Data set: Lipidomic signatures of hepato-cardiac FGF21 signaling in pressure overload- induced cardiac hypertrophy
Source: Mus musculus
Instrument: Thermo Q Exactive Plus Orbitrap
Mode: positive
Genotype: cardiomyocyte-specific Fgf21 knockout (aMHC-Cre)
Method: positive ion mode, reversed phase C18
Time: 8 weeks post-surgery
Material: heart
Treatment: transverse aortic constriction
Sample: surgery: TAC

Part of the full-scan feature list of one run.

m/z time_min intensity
207.113 6.13 4.7e5
209.184 6.13 4.5e5
296.233 6.13 4.4e5
276.171 6.13 4.4e5
300.207 6.13 4.3e5
200.184 6.13 4.3e5
261.215 6.13 4.1e5
293.245 6.13 4.1e5
253.210 6.13 3.7e5
262.199 6.13 3.7e5
202.144 6.16 1.5e6
651.536 6.16 1.2e6
800.726 6.16 9.1e5
895.619 6.16 7.3e5
176.071 6.16 6.4e5
200.140 6.16 6.0e5
294.229 6.16 5.7e5
266.206 6.16 5.5e5
224.184 6.16 5.4e5
230.150 6.16 5.3e5
242.206 6.16 5.0e5
213.123 6.16 4.9e5
251.139 6.16 4.6e5
201.124 6.16 4.4e5
340.394 6.16 4.3e5
291.254 6.16 4.0e5
185.201 6.16 4.0e5
243.186 6.16 4.0e5
281.222 6.16 3.7e5
786.505 6.19 7.3e5
792.716 6.19 4.9e5
293.186 6.19 4.1e5
702.624 6.23 4.7e5
768.593 6.36 8.5e5
162.112 6.36 4.9e5
685.625 6.39 9.8e5
302.223 6.39 3.9e5
338.342 6.39 3.3e5
193.097 6.42 3.8e5
863.566 6.49 1.3e6
